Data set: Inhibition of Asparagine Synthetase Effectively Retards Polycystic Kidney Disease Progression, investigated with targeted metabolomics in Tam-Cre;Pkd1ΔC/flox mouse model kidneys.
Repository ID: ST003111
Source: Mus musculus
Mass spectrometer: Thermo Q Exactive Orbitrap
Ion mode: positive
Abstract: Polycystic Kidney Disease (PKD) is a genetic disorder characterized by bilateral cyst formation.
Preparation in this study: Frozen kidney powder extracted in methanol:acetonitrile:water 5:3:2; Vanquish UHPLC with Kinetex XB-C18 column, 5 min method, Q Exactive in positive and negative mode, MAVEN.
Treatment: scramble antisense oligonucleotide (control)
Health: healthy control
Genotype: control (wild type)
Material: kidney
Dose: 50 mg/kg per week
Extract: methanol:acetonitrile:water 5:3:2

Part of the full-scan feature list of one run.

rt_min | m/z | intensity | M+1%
2.32 | 124.087 | 5.3e6 | -
2.32 | 99.055 | 2.3e6 | 4
2.33 | 426.358 | 6.4e6 | 27
2.33 | 83.061 | 6.2e6 | -
2.33 | 502.293 | 3.3e6 | 25
2.33 | 332.331 | 3.0e7 | 25
2.33 | 546.364 | 2.6e6 | 25
2.33 | 590.390 | 2.4e6 | 34
2.33 | 703.214 | 2.0e6 | 69
2.33 | 634.416 | 1.9e6 | 36
2.34 | 85.076 | 8.1e6 | -
2.34 | 796.542 | 2.6e6 | 41
2.34 | 502.338 | 2.2e6 | 27
2.34 | 752.516 | 5.2e6 | 42
2.35 | 702.214 | 3.1e6 | -
2.35 | 708.490 | 9.9e6 | 40
2.35 | 713.445 | 2.0e6 | 39
2.36 | 664.463 | 1.6e7 | 39
2.36 | 395.363 | 3.1e6 | 24
2.36 | 669.419 | 3.0e6 | 34
2.37 | 620.437 | 2.8e7 | 36
2.37 | 357.261 | 6.6e6 | 19
2.37 | 396.332 | 5.2e6 | 22
2.37 | 625.392 | 5.2e6 | 32
2.37 | 401.287 | 3.2e6 | 21
2.37 | 576.411 | 3.9e7 | 33
2.37 | 352.306 | 8.6e6 | 23
2.37 | 581.366 | 7.2e6 | 35
2.37 | 85.076 | 3.6e6 | -
2.37 | 335.279 | 3.5e6 | 19
2.37 | 313.235 | 2.0e6 | 17
2.38 | 532.384 | 4.4e7 | 31
2.38 | 80.050 | 1.8e7 | -
2.38 | 537.340 | 9.1e6 | 29
2.38 | 308.280 | 2.2e6 | 17
2.38 | 488.358 | 2.9e7 | 29
2.38 | 493.314 | 1.3e7 | 30
2.38 | 85.076 | 8.2e6 | -
2.38 | 113.071 | 6.8e6 | 6
2.38 | 124.087 | 6.5e6 | -
